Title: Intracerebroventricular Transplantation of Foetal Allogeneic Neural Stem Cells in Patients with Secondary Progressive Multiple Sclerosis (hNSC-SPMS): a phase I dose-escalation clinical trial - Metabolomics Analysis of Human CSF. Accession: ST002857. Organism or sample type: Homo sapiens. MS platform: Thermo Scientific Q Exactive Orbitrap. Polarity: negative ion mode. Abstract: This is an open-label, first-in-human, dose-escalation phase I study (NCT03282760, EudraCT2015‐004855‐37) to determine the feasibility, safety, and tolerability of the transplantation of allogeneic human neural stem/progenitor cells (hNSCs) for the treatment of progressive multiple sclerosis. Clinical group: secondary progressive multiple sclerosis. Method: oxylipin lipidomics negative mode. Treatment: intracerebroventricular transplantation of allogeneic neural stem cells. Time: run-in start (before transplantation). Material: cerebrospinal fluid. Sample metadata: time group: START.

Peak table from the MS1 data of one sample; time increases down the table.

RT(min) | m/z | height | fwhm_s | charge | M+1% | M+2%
4.04 | 287.222 | 3.5e4 | 3 | - | - | -
4.04 | 455.969 | 3.5e4 | 2 | - | - | -
4.04 | 353.049 | 3.4e4 | 3 | - | - | -
4.04 | 567.088 | 3.1e4 | 10 | - | - | -
4.04 | 265.981 | 2.7e4 | 1 | - | - | -
4.04 | 482.990 | 2.2e4 | 3 | - | - | -
4.04 | 193.098 | 2.1e4 | 10 | - | - | -
4.04 | 110.060 | 2.0e4 | 6 | - | - | -
4.04 | 451.023 | 9.3e4 | 2 | 1 | 42 | 27
4.04 | 312.507 | 8.3e4 | 2 | - | - | -
4.04 | 413.003 | 7.8e4 | 3 | 1 | 34 | 42
4.04 | 435.296 | 7.6e4 | 2 | - | - | -
4.04 | 216.124 | 3.8e4 | 56 | - | - | -
4.04 | 124.039 | 2.8e4 | 20 | - | - | -
4.04 | 178.978 | 2.0e4 | 20 | - | - | -
4.05 | 296.519 | 5.0e4 | 3 | - | - | -
4.05 | 458.001 | 5.6e4 | 4 | 1 | 33 | -
4.05 | 259.119 | 2.4e4 | 3 | - | - | -
4.05 | 732.177 | 2.0e4 | 8 | - | - | -
4.06 | 573.109 | 2.0e4 | 18 | - | - | -
4.06 | 495.049 | 2.6e5 | 2 | 1 | 37 | 21
4.06 | 449.043 | 1.7e5 | 2 | 1 | 33 | 27
4.06 | 485.020 | 3.8e4 | 2 | - | - | -
4.06 | 161.045 | 3.4e4 | 10 | - | - | -
4.07 | 393.104 | 3.3e4 | 4 | - | - | -
4.07 | 541.036 | 2.9e4 | 2 | - | - | -
4.07 | 385.081 | 2.9e4 | 3 | - | - | -
4.08 | 571.111 | 3.4e4 | 18 | 1 | 42 | -
4.08 | 127.037 | 2.2e4 | 13 | - | - | -
4.08 | 283.138 | 2.2e4 | 5 | - | - | -
4.10 | 277.181 | 7.6e4 | 2 | - | - | -
4.10 | 289.937 | 3.2e4 | 19 | - | - | -
4.10 | 425.053 | 1.2e5 | 4 | 1 | 32 | 48
4.10 | 569.171 | 9.6e4 | 2 | 1 | 34 | -
4.10 | 215.165 | 9.1e4 | 5 | - | - | -
4.10 | 209.012 | 8.1e4 | 2 | - | - | -
4.10 | 315.181 | 6.1e4 | 2 | - | - | -
4.10 | 371.244 | 5.3e4 | 2 | - | - | -
4.11 | 315.021 | 7.8e4 | 3 | - | - | -
4.11 | 367.014 | 4.8e4 | 4 | - | - | -
4.11 | 249.153 | 3.1e4 | 3 | - | - | -
4.11 | 365.035 | 2.3e4 | 4 | - | - | -
4.12 | 431.033 | 2.7e5 | 3 | 1 | 35 | 22
4.12 | 419.051 | 1.5e5 | 2 | 1 | 32 | 19
4.12 | 285.207 | 1.3e5 | 3 | 1 | 16 | -
4.12 | 747.376 | 8.6e4 | 4 | 1 | 48 | -
4.12 | 247.170 | 7.1e4 | 2 | - | - | -
4.12 | 303.988 | 2.5e4 | 17 | - | - | -
4.12 | 376.042 | 2.3e4 | 2 | - | - | -
4.12 | 316.020 | 2.0e4 | 2 | - | - | -
4.12 | 307.189 | 2.0e4 | 4 | - | - | -
4.12 | 329.073 | 5.6e4 | 2 | - | - | -
4.12 | 434.991 | 2.0e4 | 4 | - | - | -
4.13 | 391.285 | 8.3e4 | 2 | 1 | 26 | -
4.13 | 525.041 | 4.2e4 | 2 | - | - | -
4.14 | 229.180 | 3.3e4 | 4 | - | - | -
4.14 | 431.317 | 3.2e4 | 3 | - | - | -
4.14 | 239.445 | 2.4e4 | 4 | - | - | -
4.14 | 317.106 | 2.3e4 | 5 | - | - | -
4.15 | 429.301 | 3.0e5 | 2 | 1 | 32 | -
4.15 | 475.306 | 9.7e4 | 2 | 1 | 29 | -
4.15 | 393.151 | 7.4e4 | 2 | - | - | -
4.15 | 497.289 | 6.3e4 | 2 | 1 | 32 | -
4.15 | 300.218 | 3.7e4 | 4 | - | - | -
4.15 | 315.134 | 3.5e4 | 2 | - | - | -
4.15 | 387.134 | 3.0e4 | 2 | - | - | -
4.15 | 405.107 | 2.2e4 | 3 | - | - | -
4.15 | 160.973 | 2.1e4 | 20 | - | - | -
4.16 | 277.144 | 8.0e4 | 2 | - | - | -
4.16 | 311.063 | 5.1e4 | 5 | - | - | -
4.16 | 383.223 | 2.1e4 | 2 | - | - | -
4.16 | 283.228 | 2.0e4 | 19 | - | - | -
4.17 | 387.239 | 5.5e4 | 2 | - | - | -
4.17 | 204.940 | 2.4e4 | 19 | - | - | -
4.17 | 464.237 | 2.1e4 | 20 | - | - | -
4.18 | 503.031 | 3.0e5 | 2 | 1 | 32 | 51
4.18 | 513.059 | 2.7e5 | 2 | 1 | 35 | 24
4.18 | 304.964 | 2.2e5 | 2 | - | - | -
4.18 | 423.009 | 1.9e5 | 2 | 1 | 27 | 17
4.18 | 232.924 | 9.7e4 | 2 | - | - | -
4.18 | 240.063 | 7.8e4 | 14 | - | - | -
4.18 | 495.049 | 7.1e4 | 2 | 1 | 38 | 22
4.18 | 557.085 | 6.9e4 | 2 | 1 | 39 | -
4.18 | 627.037 | 6.1e4 | 2 | 1 | 43 | -
4.18 | 512.978 | 5.1e4 | 2 | - | - | -
4.18 | 350.970 | 5.0e4 | 2 | - | - | -
4.18 | 347.011 | 4.2e4 | 2 | - | - | -
4.18 | 305.963 | 3.9e4 | 2 | - | - | -
4.18 | 284.974 | 3.4e4 | 2 | - | - | -
4.18 | 530.050 | 2.2e4 | 2 | - | - | -
4.18 | 453.036 | 2.1e4 | 2 | - | - | -
4.18 | 581.047 | 2.0e4 | 2 | - | - | -
4.18 | 434.962 | 3.6e4 | 2 | - | - | -
4.18 | 274.972 | 3.6e4 | 2 | - | - | -
4.18 | 507.029 | 2.9e4 | 4 | - | - | -
4.18 | 380.997 | 2.3e4 | 2 | - | - | -
4.20 | 271.228 | 1.1e5 | 11 | 1 | 21 | -
4.20 | 375.146 | 4.7e4 | 2 | - | - | -
4.20 | 199.170 | 3.6e4 | 3 | - | - | -
4.20 | 385.307 | 2.6e4 | 2 | - | - | -
4.21 | 249.978 | 3.4e4 | 17 | - | - | -
4.21 | 292.995 | 2.8e4 | 3 | - | - | -
4.21 | 795.375 | 2.5e4 | 4 | 1 | 52 | -
4.21 | 391.270 | 2.3e4 | 2 | - | - | -
4.21 | 130.982 | 2.1e4 | 20 | - | - | -
4.22 | 435.082 | 8.7e4 | 3 | - | - | -
4.22 | 302.022 | 4.0e4 | 3 | - | - | -
4.22 | 323.153 | 3.4e4 | 2 | - | - | -
4.22 | 425.053 | 1.9e5 | 3 | 1 | 28 | 50
4.22 | 479.108 | 3.1e4 | 3 | 1 | 49 | -
4.23 | 291.016 | 8.3e4 | 3 | - | - | -
4.23 | 349.055 | 7.9e4 | 3 | 1 | 27 | 41
4.23 | 226.987 | 7.9e4 | 2 | - | - | -
4.23 | 233.028 | 5.3e4 | 2 | - | - | -
4.23 | 367.014 | 5.1e4 | 2 | - | - | -
4.23 | 381.054 | 3.2e4 | 2 | - | - | -
4.23 | 439.053 | 3.1e4 | 2 | - | - | -
4.23 | 319.122 | 2.4e4 | 6 | - | - | -
4.23 | 223.375 | 1.5e5 | 2 | 1 | 12 | -
4.23 | 283.086 | 9.0e4 | 3 | - | - | -
4.23 | 222.684 | 7.4e4 | 2 | - | - | -
4.24 | 222.679 | 1.2e5 | 3 | - | - | -
4.24 | 451.229 | 2.9e4 | 3 | - | - | -
4.24 | 373.213 | 2.4e4 | 3 | - | - | -
4.25 | 383.241 | 1.7e5 | 2 | 1 | 22 | -
4.25 | 495.049 | 4.2e4 | 3 | 1 | 34 | -
4.25 | 401.123 | 3.7e4 | 3 | - | - | -
4.25 | 325.104 | 3.0e4 | 2 | - | - | -
4.25 | 365.073 | 2.9e4 | 3 | - | - | -
4.25 | 377.162 | 2.9e4 | 2 | - | - | -
4.25 | 270.215 | 2.5e4 | 18 | - | - | -
4.25 | 173.030 | 2.3e4 | 20 | - | - | -
4.25 | 107.024 | 1.9e4 | 20 | - | - | -
4.25 | 323.106 | 7.5e4 | 2 | - | - | -
4.25 | 559.385 | 6.7e4 | 5 | 1 | 33 | -
4.25 | 243.196 | 4.4e4 | 3 | - | - | -
4.25 | 265.598 | 3.4e4 | 2 | - | - | -
4.25 | 264.695 | 2.3e4 | 2 | - | - | -
4.25 | 517.031 | 2.3e4 | 3 | - | - | -
4.25 | 379.269 | 2.0e4 | 20 | - | - | -
4.26 | 284.974 | 6.5e4 | 4 | - | - | -
4.26 | 377.021 | 2.5e4 | 5 | - | - | -
4.27 | 463.095 | 1.3e5 | 2 | 1 | 35 | 25
4.27 | 313.238 | 7.3e4 | 3 | 1 | 21 | -
4.27 | 553.127 | 3.8e4 | 2 | 1 | 40 | -
4.27 | 389.254 | 2.1e4 | 2 | - | - | -
4.27 | 445.085 | 2.9e5 | 4 | 1 | 38 | 24
4.27 | 499.072 | 1.9e5 | 2 | 1 | 42 | 57
4.27 | 509.100 | 1.4e5 | 2 | 1 | 37 | 28
4.27 | 299.149 | 7.2e4 | 7 | - | - | -
4.29 | 375.024 | 1.4e5 | 5 | 1 | 27 | -
4.29 | 409.022 | 6.7e4 | 2 | 1 | 29 | 58
4.29 | 377.039 | 3.6e4 | 3 | - | - | -
4.29 | 441.033 | 3.5e4 | 2 | - | - | -
4.29 | 239.444 | 2.3e4 | 5 | - | - | -
4.29 | 527.020 | 2.9e5 | 2 | 1 | 41 | 30
4.29 | 297.243 | 2.7e5 | 3 | 1 | 18 | -
4.29 | 357.014 | 1.5e5 | 3 | 1 | 26 | -
4.29 | 436.970 | 8.5e4 | 2 | 1 | 37 | -
4.29 | 311.223 | 6.4e4 | 3 | 1 | 20 | -
4.29 | 573.026 | 6.3e4 | 2 | 1 | 52 | 42
4.29 | 562.997 | 4.5e4 | 2 | - | - | -
4.29 | 595.008 | 3.6e4 | 2 | 1 | 45 | -
4.29 | 391.270 | 2.7e4 | 2 | - | - | -
4.29 | 171.138 | 2.5e4 | 3 | - | - | -
4.29 | 564.995 | 2.4e4 | 2 | - | - | -
4.29 | 346.920 | 2.4e4 | 2 | - | - | -
4.29 | 365.231 | 2.2e4 | 3 | - | - | -
4.29 | 238.673 | 1.9e4 | 5 | - | - | -
4.30 | 167.019 | 2.3e5 | 4 | - | - | -
4.30 | 195.014 | 3.4e4 | 2 | - | - | -
4.30 | 283.994 | 2.5e4 | 4 | - | - | -
4.30 | 168.019 | 2.4e4 | 4 | - | - | -
4.30 | 279.163 | 2.3e4 | 5 | - | - | -
4.30 | 499.020 | 2.1e4 | 3 | - | - | -
4.31 | 282.995 | 1.1e5 | 4 | - | - | -
4.31 | 365.140 | 9.8e4 | 7 | 1 | 18 | -
4.31 | 307.047 | 4.7e4 | 3 | - | - | -
4.31 | 485.020 | 4.6e4 | 2 | 1 | 39 | -
4.31 | 299.223 | 4.4e4 | 3 | - | - | -
4.31 | 365.035 | 3.3e4 | 2 | - | - | -
4.31 | 355.111 | 2.5e4 | 6 | - | - | -
4.31 | 433.012 | 3.7e4 | 6 | 1 | 32 | -
4.31 | 479.017 | 2.4e4 | 2 | - | - | -
4.32 | 472.339 | 3.2e4 | 2 | - | - | -
4.33 | 301.023 | 2.3e5 | 7 | - | - | -
4.33 | 405.288 | 2.9e4 | 2 | - | - | -
4.33 | 525.041 | 2.7e4 | 3 | - | - | -
4.33 | 353.049 | 2.6e4 | 2 | - | - | -
4.34 | 415.318 | 2.7e5 | 2 | 1 | 26 | 4
4.34 | 317.071 | 1.6e5 | 3 | - | - | -
4.34 | 627.164 | 1.1e5 | 2 | 1 | 62 | 42
4.34 | 269.034 | 8.5e4 | 3 | - | - | -
4.34 | 425.053 | 6.3e4 | 6 | 1 | 33 | -
4.34 | 381.053 | 5.4e4 | 3 | 1 | 41 | -
4.34 | 242.038 | 5.2e4 | 3 | - | - | -
4.34 | 243.035 | 4.5e4 | 6 | - | - | -
4.34 | 292.995 | 4.2e4 | 4 | - | - | -
4.34 | 403.110 | 4.1e4 | 2 | - | - | -
4.34 | 302.023 | 3.5e4 | 4 | - | - | -
4.34 | 373.063 | 3.3e4 | 4 | - | - | -
4.34 | 363.077 | 3.2e4 | 2 | - | - | -
4.34 | 519.103 | 3.2e4 | 2 | - | - | -
4.34 | 416.002 | 2.5e4 | 3 | - | - | -
4.34 | 517.046 | 5.0e4 | 3 | - | - | -
4.34 | 277.184 | 4.1e4 | 4 | - | - | -
4.34 | 437.024 | 3.8e4 | 3 | - | - | -
4.34 | 527.075 | 3.1e4 | 2 | - | - | -
4.34 | 456.345 | 2.8e4 | 3 | - | - | -
4.34 | 558.017 | 2.4e4 | 2 | - | - | -
4.34 | 413.003 | 2.2e4 | 2 | - | - | -
4.34 | 415.003 | 2.0e4 | 3 | - | - | -
4.35 | 463.059 | 1.3e5 | 3 | 1 | 37 | 23
4.35 | 313.656 | 6.7e4 | 3 | - | - | -
4.35 | 459.007 | 5.7e4 | 3 | - | - | -
4.35 | 318.980 | 2.7e4 | 2 | - | - | -
4.35 | 519.043 | 2.6e4 | 2 | - | - | -
4.36 | 409.273 | 7.1e4 | 2 | 1 | 30 | 46
4.36 | 299.259 | 3.8e4 | 3 | - | - | -
4.36 | 521.082 | 1.5e5 | 3 | 1 | 45 | 36
4.36 | 585.099 | 6.8e4 | 2 | 1 | 48 | -
4.36 | 575.069 | 4.5e4 | 2 | 1 | 51 | 63
4.36 | 291.160 | 3.1e4 | 4 | - | - | -
4.37 | 407.257 | 9.4e4 | 2 | - | - | -
4.37 | 448.064 | 5.5e4 | 4 | - | - | -
4.37 | 226.986 | 5.5e4 | 5 | - | - | -
4.37 | 409.254 | 2.9e4 | 1 | - | - | -
4.39 | 224.031 | 2.2e5 | 6 | - | - | -
4.39 | 436.100 | 8.7e4 | 3 | - | - | -
4.40 | 358.993 | 2.1e5 | 2 | - | - | -
4.40 | 152.967 | 1.9e5 | 2 | - | - | -
4.40 | 282.995 | 1.4e5 | 2 | - | - | -
4.40 | 179.019 | 1.3e5 | 3 | - | - | -
4.40 | 132.976 | 9.9e4 | 3 | - | - | -
4.40 | 165.556 | 8.0e4 | 3 | - | - | -
4.40 | 166.775 | 7.1e4 | 3 | - | - | -
4.40 | 455.072 | 6.7e4 | 5 | - | - | -
4.40 | 153.002 | 3.0e5 | 2 | - | - | -
4.40 | 301.005 | 2.2e5 | 3 | - | - | -
4.40 | 165.815 | 2.2e5 | 1 | - | - | -
4.40 | 168.019 | 2.1e5 | 3 | - | - | -
4.40 | 193.035 | 1.6e5 | 2 | - | - | -
4.40 | 427.068 | 1.5e5 | 3 | - | - | -
4.40 | 390.094 | 1.4e5 | 2 | - | - | -
4.40 | 166.810 | 1.4e5 | 1 | - | - | -
4.40 | 477.128 | 1.3e5 | 3 | - | - | -
4.40 | 409.022 | 1.2e5 | 3 | - | - | -
4.40 | 212.045 | 1.2e5 | 3 | - | - | -
4.40 | 136.972 | 1.1e5 | 3 | - | - | -
4.40 | 209.382 | 1.0e5 | 2 | - | - | -
4.40 | 632.035 | 9.8e4 | 4 | - | - | -
4.40 | 195.014 | 8.9e4 | 2 | - | - | -
4.40 | 487.021 | 6.9e4 | 4 | - | - | -
4.40 | 141.066 | 6.1e4 | 4 | - | - | -
4.40 | 136.047 | 6.0e4 | 3 | - | - | -
4.40 | 213.025 | 5.9e4 | 4 | - | - | -
4.41 | 165.818 | 2.3e5 | 2 | - | - | -
4.41 | 377.273 | 2.3e5 | 31 | 1 | 23 | -
4.41 | 151.987 | 1.0e5 | 2 | - | - | -
4.41 | 505.051 | 8.1e4 | 7 | - | - | -
4.41 | 131.034 | 7.9e4 | 2 | - | - | -
4.41 | 121.039 | 5.4e4 | 23 | - | - | -
4.41 | 165.493 | 9.5e4 | 2 | - | - | -
4.41 | 164.587 | 8.0e4 | 3 | - | - | -
4.41 | 156.980 | 7.0e4 | 4 | - | - | -
4.42 | 221.154 | 2.7e5 | 2 | - | - | -
4.42 | 233.028 | 9.1e4 | 4 | - | - | -
4.42 | 465.111 | 6.4e4 | 2 | - | - | -
4.42 | 316.948 | 4.6e4 | 2 | - | - | -
4.42 | 658.158 | 4.3e4 | 3 | - | - | -
4.43 | 377.161 | 8.9e4 | 3 | - | - | -
4.43 | 162.893 | 7.3e4 | 3 | - | - | -
4.43 | 349.236 | 7.1e4 | 1 | - | - | -
4.43 | 241.180 | 6.7e4 | 5 | - | - | -
4.43 | 451.022 | 6.1e4 | 2 | - | - | -
4.43 | 463.234 | 5.9e4 | 25 | - | - | -
4.43 | 112.039 | 4.1e4 | 1 | - | - | -
4.43 | 146.922 | 3.7e4 | 2 | - | - | -
4.43 | 511.116 | 3.2e4 | 2 | - | - | -
4.43 | 127.037 | 3.0e4 | 19 | - | - | -
4.43 | 250.145 | 1.1e5 | 2 | - | - | -
4.43 | 499.090 | 4.7e4 | 2 | - | - | -
4.43 | 441.032 | 3.1e4 | 1 | - | - | -
4.43 | 167.081 | 2.7e4 | 2 | - | - | -
4.44 | 523.062 | 8.2e4 | 2 | - | - | -
4.44 | 359.010 | 4.3e4 | 5 | - | - | -
4.44 | 447.081 | 3.8e4 | 9 | - | - | -
4.44 | 449.060 | 3.6e4 | 2 | - | - | -
4.44 | 125.034 | 2.1e4 | 1 | - | - | -
4.44 | 300.043 | 2.0e4 | 2 | - | - | -
4.44 | 645.066 | 1.9e5 | 3 | 1 | 61 | 51
4.44 | 583.433 | 1.1e5 | 4 | - | - | -
4.44 | 635.037 | 9.4e4 | 2 | 1 | 58 | 69
4.44 | 157.097 | 4.4e4 | 2 | - | - | -
4.44 | 409.272 | 4.2e4 | 1 | - | - | -
4.44 | 108.044 | 3.9e4 | 2 | - | - | -
4.44 | 421.030 | 3.9e4 | 1 | - | - | -
4.44 | 493.070 | 3.7e4 | 1 | - | - | -
4.45 | 137.071 | 5.3e4 | 23 | - | - | -
4.45 | 659.027 | 4.5e4 | 3 | - | - | -
4.45 | 255.196 | 4.1e4 | 23 | - | - | -
4.45 | 125.071 | 3.8e4 | 2 | - | - | -
4.45 | 160.892 | 3.7e4 | 2 | - | - | -
4.45 | 164.082 | 3.4e4 | 2 | - | - | -
4.45 | 118.926 | 3.2e4 | 3 | - | - | -
4.45 | 171.019 | 2.1e4 | 2 | - | - | -
4.46 | 240.064 | 7.4e4 | 9 | - | - | -
4.47 | 388.284 | 2.2e5 | 2 | 1 | 43 | -
4.47 | 434.143 | 1.3e5 | 2 | - | - | -
4.47 | 361.081 | 1.2e5 | 2 | - | - | -
4.47 | 287.044 | 1.1e5 | 2 | - | - | -
4.47 | 389.278 | 9.0e4 | 3 | - | - | -
4.47 | 474.093 | 6.3e4 | 3 | - | - | -
4.47 | 128.958 | 6.0e4 | 3 | - | - | -
4.47 | 489.109 | 5.6e4 | 3 | - | - | -
4.47 | 390.272 | 5.4e4 | 2 | - | - | -
4.47 | 491.107 | 5.1e4 | 3 | - | - | -
4.47 | 131.070 | 4.6e4 | 23 | - | - | -
4.47 | 233.924 | 4.4e4 | 2 | - | - | -
4.47 | 146.982 | 4.4e4 | 23 | - | - | -
4.47 | 283.986 | 4.3e4 | 3 | - | - | -
4.47 | 154.946 | 3.7e4 | 3 | - | - | -
4.47 | 132.922 | 3.3e4 | 4 | - | - | -
4.47 | 138.055 | 3.1e4 | 22 | - | - | -
4.47 | 117.018 | 3.0e4 | 5 | - | - | -
4.47 | 232.924 | 3.0e5 | 2 | - | - | -
4.47 | 453.037 | 2.8e5 | 2 | 1 | 26 | -
4.47 | 226.986 | 2.6e5 | 2 | - | - | -
4.47 | 208.975 | 2.5e5 | 3 | - | - | -
4.47 | 347.011 | 2.4e5 | 2 | - | - | -
4.47 | 452.072 | 2.4e5 | 2 | 1 | 25 | 19
4.47 | 539.094 | 2.0e5 | 2 | 1 | 44 | -
4.47 | 301.005 | 1.9e5 | 3 | 1 | 13 | -
4.47 | 350.970 | 1.9e5 | 2 | - | - | -
4.47 | 360.083 | 1.9e5 | 3 | - | - | -
4.47 | 491.999 | 1.8e5 | 3 | - | - | -
4.47 | 305.964 | 1.7e5 | 2 | - | - | -
4.47 | 465.055 | 1.7e5 | 2 | - | - | -
4.47 | 689.111 | 1.6e5 | 2 | 1 | 67 | 59
4.47 | 274.971 | 1.5e5 | 2 | - | - | -
4.47 | 492.997 | 1.5e5 | 3 | 1 | 32 | -
4.47 | 306.961 | 1.4e5 | 2 | - | - | -
4.47 | 527.019 | 1.3e5 | 2 | - | - | -
4.47 | 434.130 | 1.3e5 | 3 | - | - | -
4.47 | 180.972 | 1.2e5 | 3 | - | - | -
4.47 | 717.105 | 1.2e5 | 2 | - | - | -
4.47 | 363.042 | 9.8e4 | 3 | - | - | -
4.47 | 483.059 | 9.0e4 | 2 | - | - | -
4.47 | 417.071 | 8.7e4 | 3 | - | - | -
4.47 | 491.090 | 8.4e4 | 2 | - | - | -
4.47 | 244.997 | 7.6e4 | 2 | - | - | -
4.47 | 525.054 | 6.4e4 | 3 | - | - | -
4.47 | 507.104 | 5.9e4 | 2 | - | - | -
4.47 | 469.043 | 5.5e4 | 3 | - | - | -
4.47 | 530.003 | 5.2e4 | 3 | - | - | -
4.47 | 257.176 | 5.1e4 | 11 | - | - | -
4.47 | 209.975 | 4.5e4 | 2 | - | - | -
4.47 | 731.177 | 4.4e4 | 9 | - | - | -
4.47 | 467.055 | 3.4e4 | 2 | - | - | -
4.47 | 124.039 | 2.5e4 | 12 | - | - | -
4.47 | 223.375 | 2.5e4 | 3 | - | - | -
4.48 | 465.092 | 1.8e5 | 3 | 1 | 44 | -
4.48 | 503.069 | 1.8e5 | 3 | 1 | 35 | -
4.48 | 477.093 | 1.8e5 | 3 | - | - | -
4.48 | 507.139 | 1.5e5 | 3 | 1 | 24 | -
4.48 | 761.150 | 1.5e5 | 2 | 1 | 77 | 57
4.48 | 501.051 | 1.0e5 | 3 | - | - | -
4.48 | 443.012 | 9.5e4 | 3 | - | - | -
4.48 | 488.107 | 9.1e4 | 3 | - | - | -
4.48 | 487.054 | 8.9e4 | 3 | - | - | -
4.48 | 525.039 | 8.8e4 | 3 | - | - | -
4.48 | 478.090 | 8.4e4 | 3 | - | - | -
4.48 | 389.869 | 7.3e4 | 3 | - | - | -
4.48 | 667.047 | 7.1e4 | 2 | 1 | 62 | -
4.48 | 102.955 | 6.9e4 | 3 | - | - | -
4.48 | 526.041 | 6.6e4 | 2 | - | - | -
4.48 | 266.963 | 6.4e4 | 3 | - | - | -
4.48 | 565.018 | 6.3e4 | 2 | - | - | -
4.48 | 473.029 | 6.3e4 | 3 | - | - | -
4.48 | 634.015 | 5.8e4 | 2 | - | - | -
4.48 | 348.010 | 5.7e4 | 2 | - | - | -
4.48 | 166.086 | 5.5e4 | 5 | - | - | -
4.48 | 405.088 | 5.1e4 | 2 | - | - | -
4.48 | 102.779 | 4.6e4 | 2 | - | - | -
4.48 | 458.050 | 4.4e4 | 3 | - | - | -
4.48 | 597.081 | 3.7e4 | 2 | - | - | -
4.48 | 159.102 | 3.5e4 | 4 | - | - | -
4.48 | 323.220 | 3.4e4 | 6 | - | - | -
4.48 | 268.942 | 3.3e4 | 2 | - | - | -
4.48 | 162.019 | 3.1e4 | 22 | - | - | -
4.48 | 388.271 | 2.6e5 | 3 | - | - | -
4.48 | 701.252 | 2.0e5 | 3 | 1 | 67 | 35
4.48 | 433.013 | 1.4e5 | 3 | 1 | 46 | -
4.48 | 302.985 | 1.1e5 | 3 | - | - | -
4.48 | 171.026 | 8.0e4 | 24 | - | - | -
4.48 | 569.066 | 7.1e4 | 3 | - | - | -
4.48 | 503.049 | 5.5e4 | 3 | - | - | -
4.48 | 302.022 | 5.5e4 | 3 | - | - | -
4.48 | 519.140 | 5.0e4 | 3 | - | - | -
4.48 | 199.133 | 4.4e4 | 23 | - | - | -
